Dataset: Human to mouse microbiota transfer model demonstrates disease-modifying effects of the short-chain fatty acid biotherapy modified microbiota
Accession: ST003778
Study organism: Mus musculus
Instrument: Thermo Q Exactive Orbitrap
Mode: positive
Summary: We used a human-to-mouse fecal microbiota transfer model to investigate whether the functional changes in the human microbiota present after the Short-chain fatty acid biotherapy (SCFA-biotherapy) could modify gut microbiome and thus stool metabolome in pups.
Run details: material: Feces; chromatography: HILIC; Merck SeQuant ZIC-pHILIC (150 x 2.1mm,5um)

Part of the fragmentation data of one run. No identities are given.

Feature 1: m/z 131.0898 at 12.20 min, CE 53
56.050 0.032 | 84.081 1.000 | 85.084 0.071 | 131.090 0.033

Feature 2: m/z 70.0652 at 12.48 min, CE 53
68.050 0.021 | 70.065 1.000

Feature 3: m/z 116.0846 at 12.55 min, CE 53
70.065 1.000 | 71.069 0.047

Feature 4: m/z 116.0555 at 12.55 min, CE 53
70.065 1.000 | 71.069 0.048

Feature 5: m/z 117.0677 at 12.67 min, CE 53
70.065 1.000 | 71.069 0.057

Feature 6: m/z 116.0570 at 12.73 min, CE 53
70.065 1.000 | 71.069 0.049

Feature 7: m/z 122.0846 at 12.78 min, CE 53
75.076 1.000 | 122.085 0.262

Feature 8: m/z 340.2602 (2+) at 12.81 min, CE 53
70.065 0.533 | 84.081 0.719 | 100.112 1.000 | 111.044 0.251 | 116.071 0.271 | 127.039 0.252 | 182.154 0.291 | 209.166 0.251 | 210.088 0.388 | 210.149 0.581 | 213.179 0.266 | 227.176 0.509 | 276.728 0.753 | 277.230 0.265 | 289.092 0.242 | 340.259 0.543 | 342.131 0.254 | 343.307 0.483

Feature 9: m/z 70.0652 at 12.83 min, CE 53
68.050 0.017 | 70.065 1.000

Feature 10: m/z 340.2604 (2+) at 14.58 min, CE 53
70.065 0.298 | 83.086 0.192 | 84.081 0.748 | 100.112 1.000 | 182.155 0.364 | 209.165 0.252 | 210.149 0.623 | 213.179 0.260 | 227.176 0.405 | 276.728 0.820 | 277.230 0.313 | 306.119 0.316 | 324.129 0.265 | 340.260 0.648 | 342.137 0.302 | 343.150 0.204 | 343.307 0.512 | 452.361 0.252

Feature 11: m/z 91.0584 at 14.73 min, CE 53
58.780 0.851 | 74.625 1.000 | 80.117 0.791

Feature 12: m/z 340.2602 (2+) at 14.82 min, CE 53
70.065 0.250 | 83.086 0.180 | 84.081 0.584 | 100.112 1.000 | 182.154 0.293 | 209.165 0.207 | 210.149 0.625 | 213.179 0.260 | 227.176 0.389 | 276.728 0.735 | 277.230 0.299 | 288.108 0.197 | 306.119 0.396 | 324.129 0.430 | 340.260 0.633 | 342.137 0.418 | 343.307 0.454 | 452.360 0.274

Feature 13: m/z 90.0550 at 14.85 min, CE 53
54.247 0.056 | 69.271 0.067 | 78.717 0.067 | 80.265 0.076 | 90.055 1.000

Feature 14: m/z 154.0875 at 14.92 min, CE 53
60.057 0.144 | 89.055 1.000 | 107.066 0.173 | 107.078 0.031 | 136.064 0.476 | 154.087 0.029

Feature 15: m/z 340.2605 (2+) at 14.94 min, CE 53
70.065 0.203 | 83.086 0.208 | 84.081 0.541 | 100.112 1.000 | 111.044 0.137 | 128.071 0.123 | 130.086 0.130 | 182.154 0.323 | 209.165 0.227 | 210.149 0.577 | 213.178 0.268 | 227.176 0.314 | 276.728 0.886 | 277.230 0.320 | 331.255 0.190 | 340.260 0.645 | 343.307 0.471 | 452.360 0.264

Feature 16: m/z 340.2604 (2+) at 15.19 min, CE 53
70.065 0.222 | 82.065 0.143 | 83.086 0.218 | 84.081 0.499 | 100.112 1.000 | 111.044 0.158 | 182.154 0.359 | 209.166 0.242 | 210.150 0.590 | 213.179 0.255 | 227.176 0.402 | 276.728 0.791 | 277.230 0.322 | 326.281 0.136 | 331.255 0.208 | 340.260 0.769 | 343.307 0.501 | 452.360 0.276

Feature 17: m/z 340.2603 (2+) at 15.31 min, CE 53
70.065 0.192 | 83.086 0.220 | 84.081 0.386 | 100.112 1.000 | 118.086 0.227 | 182.154 0.331 | 209.165 0.231 | 210.150 0.556 | 213.178 0.266 | 227.176 0.371 | 276.728 0.799 | 277.230 0.333 | 324.129 0.183 | 331.255 0.177 | 340.260 0.683 | 342.129 0.511 | 343.307 0.453 | 452.361 0.253

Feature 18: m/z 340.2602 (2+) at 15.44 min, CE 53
70.065 0.166 | 83.086 0.201 | 84.081 0.277 | 100.112 1.000 | 111.044 0.145 | 118.086 0.216 | 128.071 0.162 | 182.155 0.307 | 209.165 0.217 | 210.150 0.555 | 213.178 0.247 | 227.176 0.356 | 276.728 0.798 | 277.230 0.301 | 331.255 0.196 | 340.260 0.657 | 343.307 0.483 | 452.360 0.256

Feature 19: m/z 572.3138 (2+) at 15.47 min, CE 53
82.065 0.103 | 84.045 0.480 | 84.081 1.000 | 101.071 0.337 | 110.071 0.177 | 114.055 0.244 | 116.071 0.104 | 120.081 0.193 | 129.103 0.181 | 130.087 0.131 | 169.097 0.135 | 242.114 0.201 | 453.345 0.118 | 454.348 0.581 | 455.351 0.131 | 563.305 0.126 | 572.308 0.315 | 801.458 0.213

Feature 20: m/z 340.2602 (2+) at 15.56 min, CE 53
70.065 0.175 | 82.065 0.144 | 83.086 0.183 | 84.081 0.393 | 100.112 1.000 | 182.154 0.305 | 209.165 0.242 | 210.149 0.565 | 213.179 0.246 | 227.176 0.361 | 276.728 0.722 | 277.230 0.327 | 324.128 0.206 | 331.254 0.175 | 340.260 0.589 | 342.134 0.149 | 343.307 0.423 | 452.360 0.236

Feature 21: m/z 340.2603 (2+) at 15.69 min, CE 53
70.065 0.155 | 82.065 0.140 | 83.086 0.166 | 84.081 0.308 | 100.112 1.000 | 111.044 0.128 | 128.071 0.118 | 182.155 0.300 | 209.165 0.211 | 210.149 0.545 | 213.179 0.224 | 227.176 0.333 | 276.728 0.742 | 277.230 0.287 | 331.255 0.161 | 340.260 0.602 | 343.307 0.442 | 452.360 0.253

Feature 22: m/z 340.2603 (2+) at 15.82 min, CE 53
70.065 0.206 | 82.065 0.150 | 83.086 0.183 | 84.081 0.653 | 100.112 1.000 | 182.155 0.371 | 209.165 0.265 | 210.150 0.568 | 213.179 0.267 | 227.176 0.355 | 265.119 0.309 | 276.728 0.822 | 277.230 0.271 | 324.128 0.169 | 331.255 0.167 | 340.260 0.675 | 343.307 0.458 | 452.360 0.223

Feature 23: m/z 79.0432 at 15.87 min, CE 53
61.011 0.246 | 62.019 0.067 | 62.990 0.036 | 63.998 1.000 | 79.043 0.044

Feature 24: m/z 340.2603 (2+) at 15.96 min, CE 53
70.065 0.170 | 82.065 0.155 | 83.086 0.199 | 84.081 0.599 | 100.112 1.000 | 111.044 0.166 | 130.087 0.146 | 182.154 0.333 | 209.166 0.232 | 210.150 0.583 | 213.179 0.265 | 227.176 0.344 | 276.728 0.875 | 277.230 0.292 | 331.255 0.223 | 340.260 0.711 | 343.307 0.463 | 452.361 0.253

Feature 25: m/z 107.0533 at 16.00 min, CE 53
60.045 1.000 | 61.048 0.034 | 88.039 0.160

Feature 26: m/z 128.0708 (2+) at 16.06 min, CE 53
55.055 0.155 | 57.034 0.039 | 68.050 0.037 | 70.065 0.182 | 80.050 0.104 | 81.034 0.083 | 82.065 1.000 | 83.049 0.074 | 83.061 0.065 | 83.068 0.066 | 84.044 0.037 | 84.081 0.094 | 96.045 0.261 | 100.076 0.101 | 110.060 0.097 | 128.071 0.542 | 193.097 0.056 | 194.082 0.106

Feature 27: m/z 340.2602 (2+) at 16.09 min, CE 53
70.065 0.154 | 83.086 0.217 | 84.081 0.375 | 100.112 1.000 | 110.060 0.139 | 111.044 0.163 | 182.154 0.340 | 209.165 0.256 | 210.150 0.620 | 213.178 0.242 | 227.176 0.429 | 276.728 0.887 | 277.230 0.351 | 324.128 0.172 | 331.255 0.204 | 340.259 0.668 | 343.307 0.485 | 452.360 0.255

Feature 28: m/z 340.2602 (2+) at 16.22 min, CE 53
82.065 0.131 | 83.086 0.190 | 84.081 0.308 | 100.112 1.000 | 111.044 0.140 | 163.644 0.131 | 182.155 0.303 | 209.165 0.222 | 210.149 0.586 | 213.179 0.248 | 227.176 0.384 | 276.728 0.880 | 277.230 0.314 | 326.280 0.132 | 331.255 0.203 | 340.260 0.760 | 343.307 0.450 | 452.360 0.255

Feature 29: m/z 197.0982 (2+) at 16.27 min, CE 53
70.065 0.468 | 73.064 0.070 | 84.081 0.091 | 89.042 0.090 | 115.568 0.070 | 119.061 0.063 | 126.055 0.107 | 136.087 0.077 | 145.093 0.168 | 146.071 0.061 | 152.071 0.070 | 152.082 0.159 | 157.093 0.073 | 161.072 0.106 | 167.088 1.000 | 167.589 0.199 | 179.088 0.117 | 188.093 0.244

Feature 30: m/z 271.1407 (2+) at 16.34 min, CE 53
68.050 0.079 | 70.065 0.616 | 82.065 0.081 | 84.081 0.286 | 95.061 0.189 | 96.068 0.185 | 109.076 0.125 | 110.072 0.080 | 116.071 0.092 | 124.087 0.074 | 126.055 0.073 | 195.077 0.086 | 213.087 0.101 | 213.609 0.118 | 239.625 0.205 | 240.126 0.066 | 248.629 0.137 | 271.141 1.000

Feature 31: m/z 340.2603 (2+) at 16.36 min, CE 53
82.065 0.143 | 83.086 0.211 | 84.081 0.265 | 100.112 1.000 | 111.044 0.135 | 163.644 0.134 | 182.154 0.315 | 209.165 0.207 | 210.149 0.616 | 213.179 0.259 | 227.176 0.404 | 276.728 0.772 | 277.230 0.278 | 324.129 0.145 | 331.255 0.172 | 340.260 0.668 | 343.307 0.453 | 452.360 0.267

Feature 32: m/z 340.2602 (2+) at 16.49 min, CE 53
70.065 0.111 | 83.086 0.181 | 84.081 0.278 | 100.112 1.000 | 111.044 0.136 | 128.071 0.123 | 182.155 0.347 | 209.165 0.230 | 210.150 0.561 | 213.179 0.261 | 227.176 0.414 | 276.728 0.864 | 277.230 0.295 | 331.255 0.197 | 340.260 0.691 | 343.307 0.430 | 452.360 0.266 | 453.353 0.119

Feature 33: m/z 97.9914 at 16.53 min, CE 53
56.965 1.000

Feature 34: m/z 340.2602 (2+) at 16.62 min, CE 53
70.065 0.119 | 82.065 0.144 | 83.086 0.189 | 84.081 0.253 | 100.112 1.000 | 111.044 0.150 | 128.071 0.109 | 182.154 0.324 | 209.165 0.226 | 210.150 0.591 | 213.179 0.249 | 227.176 0.322 | 276.728 0.814 | 277.230 0.314 | 331.255 0.177 | 340.260 0.665 | 343.307 0.474 | 452.360 0.230

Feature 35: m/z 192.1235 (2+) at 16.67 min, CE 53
58.065 0.210 | 69.034 0.062 | 70.065 0.147 | 79.054 0.076 | 81.034 0.084 | 84.045 0.281 | 84.081 0.214 | 102.055 0.085 | 105.070 0.426 | 130.050 0.171 | 133.065 0.409 | 137.600 0.142 | 146.061 0.058 | 148.061 0.074 | 156.102 0.089 | 174.077 0.085 | 174.113 1.000 | 175.117 0.109

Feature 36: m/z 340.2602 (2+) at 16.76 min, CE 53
82.065 0.122 | 83.086 0.185 | 84.081 0.186 | 100.112 1.000 | 111.044 0.129 | 128.071 0.119 | 182.155 0.286 | 209.165 0.199 | 210.150 0.601 | 213.179 0.261 | 227.176 0.366 | 276.728 0.812 | 277.230 0.285 | 326.282 0.110 | 331.255 0.184 | 340.260 0.795 | 343.307 0.461 | 452.360 0.263

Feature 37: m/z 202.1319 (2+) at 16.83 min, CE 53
58.065 0.260 | 59.073 0.039 | 70.065 0.082 | 82.065 0.024 | 84.045 0.029 | 84.081 0.067 | 102.055 0.024 | 110.097 0.021 | 114.607 1.000 | 115.109 0.144 | 128.605 0.080 | 137.610 0.152 | 138.112 0.030 | 144.066 0.021 | 179.129 0.028 | 197.129 0.022 | 202.132 0.271

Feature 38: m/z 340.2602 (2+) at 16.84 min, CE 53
82.065 0.131 | 83.086 0.220 | 84.081 0.215 | 100.112 1.000 | 110.060 0.113 | 111.044 0.139 | 163.644 0.129 | 182.155 0.306 | 209.165 0.225 | 210.150 0.565 | 213.179 0.260 | 227.176 0.323 | 276.728 0.787 | 277.230 0.323 | 331.255 0.186 | 340.260 0.655 | 343.307 0.462 | 452.360 0.241

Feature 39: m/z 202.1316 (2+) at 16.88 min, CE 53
58.065 0.252 | 59.073 0.046 | 60.081 0.022 | 70.065 0.105 | 82.065 0.026 | 84.045 0.042 | 84.081 0.193 | 102.055 0.023 | 114.607 1.000 | 115.109 0.146 | 128.605 0.087 | 129.102 0.024 | 137.610 0.153 | 138.112 0.026 | 144.066 0.031 | 179.129 0.025 | 202.132 0.246 | 204.138 0.025

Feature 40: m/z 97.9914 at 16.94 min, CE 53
56.965 1.000

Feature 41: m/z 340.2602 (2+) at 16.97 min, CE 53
70.065 0.123 | 83.086 0.193 | 84.081 0.188 | 100.112 1.000 | 111.044 0.147 | 182.155 0.360 | 209.165 0.232 | 210.149 0.572 | 213.179 0.291 | 227.176 0.320 | 276.728 0.748 | 277.230 0.244 | 296.122 0.123 | 324.118 0.201 | 331.255 0.178 | 340.260 0.679 | 343.307 0.501 | 452.360 0.252

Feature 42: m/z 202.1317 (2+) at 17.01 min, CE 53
58.065 0.267 | 59.073 0.038 | 70.065 0.325 | 71.049 0.030 | 82.065 0.033 | 84.045 0.055 | 84.081 0.195 | 104.107 0.087 | 114.607 1.000 | 115.109 0.159 | 128.605 0.086 | 137.610 0.144 | 143.032 0.043 | 144.066 0.061 | 161.097 0.033 | 162.076 0.031 | 179.130 0.030 | 202.133 0.266

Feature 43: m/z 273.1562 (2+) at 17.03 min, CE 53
68.050 0.035 | 69.034 0.028 | 70.065 0.667 | 71.069 0.028 | 84.081 0.101 | 95.061 0.051 | 96.044 0.030 | 98.060 0.023 | 110.071 0.053 | 116.071 0.117 | 164.082 0.042 | 225.135 0.093 | 238.119 0.038 | 255.144 0.022 | 256.130 1.000 | 257.133 0.126 | 273.158 0.102 | 447.257 0.024

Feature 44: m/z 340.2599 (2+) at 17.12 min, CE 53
83.086 0.219 | 84.081 0.168 | 100.112 1.000 | 111.044 0.152 | 182.154 0.335 | 209.165 0.248 | 210.150 0.559 | 213.178 0.228 | 227.176 0.364 | 276.728 0.784 | 277.230 0.320 | 296.122 0.233 | 324.116 0.433 | 331.254 0.150 | 340.260 0.663 | 342.145 0.382 | 343.307 0.458 | 452.360 0.276

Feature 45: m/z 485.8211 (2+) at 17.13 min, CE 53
68.050 0.069 | 70.065 0.392 | 72.081 0.100 | 82.065 0.094 | 84.045 0.110 | 84.081 1.000 | 86.097 0.330 | 95.061 0.064 | 110.060 0.061 | 110.071 0.062 | 129.103 0.092 | 130.087 0.273 | 131.118 0.062 | 147.113 0.091 | 183.114 0.106 | 468.172 0.091 | 469.207 0.065 | 485.820 0.667

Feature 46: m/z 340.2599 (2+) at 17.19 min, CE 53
55.054 0.138 | 83.086 0.194 | 84.081 0.165 | 100.112 1.000 | 182.154 0.296 | 209.166 0.259 | 210.150 0.549 | 213.178 0.352 | 227.176 0.343 | 276.728 0.830 | 277.230 0.250 | 296.122 0.215 | 324.117 0.321 | 326.281 0.128 | 331.255 0.170 | 340.260 0.724 | 343.307 0.433 | 452.360 0.230

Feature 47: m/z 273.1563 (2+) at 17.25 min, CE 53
68.050 0.035 | 70.065 0.705 | 71.049 0.053 | 72.081 0.031 | 84.081 0.130 | 95.060 0.061 | 98.060 0.038 | 110.071 0.033 | 116.071 0.153 | 164.082 0.043 | 195.077 0.032 | 213.088 0.071 | 238.120 0.032 | 256.130 1.000 | 257.133 0.119 | 273.160 0.096 | 384.225 0.033 | 401.250 0.030

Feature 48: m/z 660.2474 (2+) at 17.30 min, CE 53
91.039 0.391 | 95.060 0.102 | 97.029 0.518 | 110.071 0.132 | 116.071 0.096 | 127.039 0.403 | 133.050 0.109 | 145.050 0.533 | 156.078 0.134 | 163.060 1.000 | 295.102 0.290 | 319.160 0.099 | 325.114 0.310 | 327.149 0.090 | 341.143 0.376 | 342.143 0.098 | 457.157 0.103 | 497.148 0.107

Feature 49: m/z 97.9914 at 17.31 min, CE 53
56.965 1.000

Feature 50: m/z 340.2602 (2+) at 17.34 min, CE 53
83.086 0.178 | 84.081 0.172 | 100.112 1.000 | 111.044 0.139 | 128.071 0.138 | 163.644 0.109 | 182.155 0.283 | 209.165 0.225 | 210.150 0.537 | 213.179 0.211 | 227.176 0.341 | 276.728 0.670 | 277.230 0.275 | 326.280 0.118 | 331.255 0.150 | 340.260 0.684 | 343.307 0.434 | 452.361 0.249

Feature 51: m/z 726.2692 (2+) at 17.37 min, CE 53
115.039 0.186 | 116.071 0.092 | 120.081 0.061 | 127.039 0.480 | 130.087 0.077 | 133.049 0.125 | 145.050 0.526 | 163.060 1.000 | 241.070 0.097 | 259.081 0.101 | 284.015 0.055 | 295.103 0.601 | 296.106 0.078 | 312.132 0.067 | 319.162 0.078 | 325.113 0.396 | 457.154 0.068 | 573.952 0.073

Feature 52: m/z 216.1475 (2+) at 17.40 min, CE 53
58.065 0.290 | 59.073 0.115 | 60.081 0.032 | 70.065 0.040 | 82.065 0.023 | 84.081 0.060 | 128.623 1.000 | 129.125 0.142 | 142.621 0.099 | 143.122 0.020 | 151.626 0.034 | 216.148 0.453

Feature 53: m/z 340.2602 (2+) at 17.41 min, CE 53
82.065 0.142 | 83.086 0.215 | 84.081 0.119 | 100.112 1.000 | 111.044 0.147 | 128.071 0.126 | 182.154 0.343 | 209.165 0.231 | 210.150 0.548 | 213.178 0.226 | 227.176 0.373 | 276.728 0.793 | 277.230 0.297 | 326.281 0.121 | 331.255 0.173 | 340.260 0.770 | 343.307 0.433 | 452.361 0.249

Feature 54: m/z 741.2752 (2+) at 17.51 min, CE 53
109.029 0.031 | 110.059 0.030 | 110.071 0.033 | 115.039 0.097 | 127.039 0.347 | 133.050 0.058 | 145.050 0.542 | 163.061 1.000 | 164.064 0.041 | 180.087 0.072 | 204.088 0.034 | 241.072 0.033 | 259.080 0.047 | 295.103 0.318 | 325.113 0.362 | 326.117 0.045 | 457.154 0.076 | 487.170 0.035

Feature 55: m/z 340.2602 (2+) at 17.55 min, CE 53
82.065 0.127 | 83.086 0.199 | 84.081 0.154 | 100.112 1.000 | 111.044 0.137 | 128.071 0.122 | 182.155 0.323 | 209.165 0.213 | 210.150 0.557 | 213.179 0.261 | 227.176 0.329 | 276.728 0.766 | 277.230 0.333 | 326.281 0.107 | 331.255 0.171 | 340.260 0.688 | 343.307 0.458 | 452.360 0.231

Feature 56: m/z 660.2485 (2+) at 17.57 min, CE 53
91.039 0.404 | 92.042 0.187 | 97.029 0.479 | 110.071 0.054 | 115.039 0.094 | 127.039 0.408 | 133.050 0.078 | 145.050 0.540 | 163.060 1.000 | 180.086 0.085 | 198.098 0.067 | 241.071 0.055 | 259.081 0.081 | 295.103 0.294 | 325.113 0.374 | 326.117 0.067 | 457.156 0.074 | 487.164 0.049

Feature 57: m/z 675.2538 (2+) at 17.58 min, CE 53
97.029 0.342 | 115.039 0.043 | 120.081 0.061 | 127.039 0.349 | 129.103 0.050 | 130.087 0.064 | 136.076 0.041 | 145.050 0.523 | 146.054 0.050 | 163.061 1.000 | 164.064 0.062 | 180.087 0.043 | 198.098 0.057 | 325.114 0.456 | 326.117 0.057 | 487.163 0.052 | 540.467 0.044 | 1108.094 0.041

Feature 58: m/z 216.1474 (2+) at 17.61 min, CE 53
58.065 0.301 | 59.073 0.112 | 60.081 0.031 | 70.065 0.029 | 84.081 0.060 | 128.623 1.000 | 129.125 0.169 | 142.621 0.095 | 151.626 0.038 | 216.147 0.452

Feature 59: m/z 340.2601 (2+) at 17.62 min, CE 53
83.086 0.195 | 100.112 1.000 | 111.044 0.132 | 128.071 0.123 | 163.644 0.119 | 182.155 0.328 | 209.165 0.223 | 210.149 0.513 | 213.179 0.284 | 227.176 0.310 | 276.728 0.723 | 277.230 0.220 | 326.280 0.120 | 331.255 0.168 | 340.260 0.644 | 343.307 0.453 | 452.360 0.244 | 453.355 0.102

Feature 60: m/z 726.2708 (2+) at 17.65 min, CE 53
115.039 0.169 | 120.081 0.086 | 127.039 0.577 | 128.042 0.074 | 130.086 0.087 | 133.050 0.221 | 134.640 0.062 | 136.076 0.066 | 145.050 0.675 | 163.060 1.000 | 241.069 0.128 | 259.082 0.166 | 288.062 0.066 | 295.103 0.683 | 296.106 0.077 | 325.114 0.273 | 457.153 0.147 | 563.623 0.066

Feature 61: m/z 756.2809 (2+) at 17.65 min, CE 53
110.071 0.034 | 115.039 0.043 | 116.071 0.036 | 127.039 0.398 | 138.762 0.032 | 145.050 0.568 | 163.060 1.000 | 164.064 0.037 | 180.087 0.052 | 325.113 0.492 | 325.148 0.042 | 326.117 0.062 | 342.143 0.043 | 353.293 0.036 | 432.639 0.036 | 487.166 0.121 | 848.684 0.036 | 951.358 0.035

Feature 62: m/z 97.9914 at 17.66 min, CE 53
56.965 1.000

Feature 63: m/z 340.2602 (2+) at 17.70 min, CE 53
82.065 0.123 | 83.086 0.264 | 84.081 0.165 | 100.112 1.000 | 111.044 0.127 | 128.071 0.119 | 163.644 0.131 | 182.155 0.350 | 209.165 0.225 | 210.150 0.552 | 213.178 0.283 | 227.176 0.369 | 276.728 0.769 | 277.230 0.376 | 331.254 0.193 | 340.260 0.627 | 343.307 0.465 | 452.360 0.267

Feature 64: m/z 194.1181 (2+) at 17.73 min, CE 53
58.065 0.238 | 70.065 0.109 | 72.081 0.148 | 79.054 0.049 | 84.045 0.039 | 84.081 0.134 | 86.097 0.037 | 89.060 0.075 | 95.049 0.040 | 107.049 0.445 | 107.600 0.159 | 123.011 0.052 | 135.044 0.479 | 147.081 0.040 | 149.023 0.065 | 163.076 0.042 | 176.092 0.081 | 194.118 1.000

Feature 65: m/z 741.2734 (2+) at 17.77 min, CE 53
115.039 0.099 | 127.039 0.428 | 133.050 0.078 | 145.050 0.592 | 146.053 0.048 | 163.060 1.000 | 164.063 0.068 | 180.087 0.056 | 198.098 0.050 | 241.071 0.071 | 259.082 0.070 | 295.103 0.382 | 296.107 0.082 | 325.113 0.434 | 326.117 0.054 | 342.140 0.042 | 457.154 0.077 | 487.163 0.094

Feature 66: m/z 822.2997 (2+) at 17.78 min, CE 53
115.039 0.049 | 127.039 0.280 | 133.050 0.040 | 138.055 0.039 | 145.050 0.521 | 162.103 0.030 | 163.060 1.000 | 164.064 0.083 | 199.683 0.034 | 259.084 0.053 | 295.102 0.241 | 325.114 0.570 | 326.117 0.068 | 457.157 0.072 | 487.166 0.099 | 636.621 0.050 | 1295.520 0.073 | 1425.751 0.059

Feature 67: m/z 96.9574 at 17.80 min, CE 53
56.965 1.000

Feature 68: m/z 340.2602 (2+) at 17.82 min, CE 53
82.065 0.125 | 83.086 0.208 | 84.081 0.111 | 100.112 1.000 | 111.044 0.131 | 128.071 0.111 | 163.644 0.115 | 182.154 0.288 | 209.165 0.246 | 210.149 0.559 | 213.179 0.243 | 227.176 0.342 | 276.728 0.750 | 277.230 0.308 | 331.255 0.174 | 340.260 0.597 | 343.307 0.434 | 452.361 0.252

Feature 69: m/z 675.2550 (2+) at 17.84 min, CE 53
97.029 0.308 | 102.055 0.043 | 107.061 0.029 | 115.039 0.041 | 120.081 0.060 | 127.039 0.255 | 129.102 0.104 | 145.050 0.491 | 163.061 1.000 | 164.064 0.085 | 180.087 0.077 | 251.104 0.029 | 306.808 0.029 | 325.113 0.398 | 326.117 0.053 | 487.168 0.060 | 571.818 0.031 | 646.257 0.029

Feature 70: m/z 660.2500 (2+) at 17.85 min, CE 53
91.039 0.345 | 91.054 0.079 | 97.029 0.458 | 110.071 0.085 | 115.039 0.081 | 127.039 0.344 | 130.086 0.111 | 133.050 0.117 | 145.050 0.519 | 163.061 1.000 | 177.189 0.063 | 180.088 0.098 | 295.103 0.252 | 325.115 0.329 | 487.164 0.068 | 531.197 0.080 | 618.097 0.061 | 660.251 0.407

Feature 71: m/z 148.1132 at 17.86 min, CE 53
58.065 0.182 | 60.081 1.000 | 89.060 0.101

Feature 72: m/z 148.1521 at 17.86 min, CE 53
58.065 0.183 | 60.081 1.000 | 89.060 0.110

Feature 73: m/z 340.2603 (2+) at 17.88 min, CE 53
82.065 0.131 | 83.086 0.177 | 84.081 0.111 | 100.112 1.000 | 111.044 0.127 | 128.071 0.111 | 163.644 0.129 | 182.154 0.340 | 209.165 0.224 | 210.149 0.575 | 213.179 0.305 | 227.176 0.390 | 276.728 0.728 | 277.230 0.270 | 331.254 0.175 | 340.260 0.676 | 343.307 0.440 | 452.360 0.255

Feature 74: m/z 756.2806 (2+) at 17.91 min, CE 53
115.039 0.034 | 127.039 0.357 | 130.087 0.026 | 145.050 0.598 | 146.053 0.032 | 163.060 1.000 | 164.064 0.052 | 171.249 0.027 | 198.098 0.033 | 325.113 0.533 | 326.116 0.062 | 340.420 0.028 | 487.167 0.094 | 488.172 0.041 | 592.221 0.029 | 631.282 0.032 | 745.957 0.031 | 756.283 0.040
